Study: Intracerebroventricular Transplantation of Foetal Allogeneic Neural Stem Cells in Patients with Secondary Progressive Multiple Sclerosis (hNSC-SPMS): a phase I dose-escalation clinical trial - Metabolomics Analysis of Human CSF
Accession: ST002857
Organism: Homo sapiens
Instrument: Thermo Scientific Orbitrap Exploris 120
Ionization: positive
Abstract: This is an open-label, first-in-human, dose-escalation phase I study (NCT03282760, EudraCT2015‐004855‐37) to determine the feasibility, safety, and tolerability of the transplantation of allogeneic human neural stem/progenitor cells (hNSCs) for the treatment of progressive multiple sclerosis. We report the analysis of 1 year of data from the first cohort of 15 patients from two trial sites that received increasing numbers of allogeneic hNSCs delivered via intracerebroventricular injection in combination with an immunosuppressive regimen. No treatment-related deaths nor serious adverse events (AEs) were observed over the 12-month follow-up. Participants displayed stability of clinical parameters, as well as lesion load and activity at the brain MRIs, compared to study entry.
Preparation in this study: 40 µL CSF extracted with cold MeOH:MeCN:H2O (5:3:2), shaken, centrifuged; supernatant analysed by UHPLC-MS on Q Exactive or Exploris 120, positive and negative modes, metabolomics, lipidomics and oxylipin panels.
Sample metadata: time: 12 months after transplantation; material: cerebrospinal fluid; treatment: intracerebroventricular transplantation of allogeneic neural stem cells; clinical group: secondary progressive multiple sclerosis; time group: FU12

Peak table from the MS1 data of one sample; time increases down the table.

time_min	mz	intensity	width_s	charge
1.76	232.0274	4.5e4	1	-
1.76	173.1284	2.4e5	1	-
1.76	217.1045	1.7e5	1	-
1.76	195.1227	7.9e4	2	-
1.76	153.1386	3.9e4	1	-
1.77	413.1417	5.9e5	1	-
1.77	155.1179	1.4e5	1	-
1.77	174.1125	1.0e5	2	-
1.77	247.1289	2.8e5	1	-
1.77	157.0836	2.5e5	2	-
1.77	110.5218	1.6e5	3	-
1.77	136.1121	1.2e5	2	-
1.77	229.1547	8.6e4	1	-
1.77	230.1863	6.0e4	1	-
1.77	362.1558	4.1e4	1	-
1.78	284.2067	2.4e5	1	-
1.78	258.2177	1.8e5	1	-
1.78	259.0138	1.8e5	2	-
1.78	146.1176	1.3e5	2	-
1.78	176.1183	1.0e5	1	-
1.78	169.0184	6.3e4	2	-
1.78	290.0448	5.6e4	1	-
1.78	100.1123	4.6e4	5	-
1.78	231.0188	4.4e4	2	-
1.78	152.1070	2.7e5	1	-
1.78	99.0138	2.6e5	4	-
1.78	880.7701	1.2e5	1	-
1.78	169.0971	6.1e4	3	-
1.78	105.9537	5.4e4	3	-
1.78	155.0703	5.0e4	59	-
1.78	178.9907	4.4e4	6	-
1.79	261.1445	3.6e5	1	-
1.79	212.0948	2.7e5	1	-
1.79	230.1055	2.4e5	1	-
1.79	156.1019	2.1e5	1	-
1.79	159.0917	1.2e5	1	-
1.79	169.9773	8.5e4	4	-
1.79	171.1129	5.3e4	2	-
1.79	156.0422	5.2e4	15	-
1.79	101.1075	4.9e4	20	-
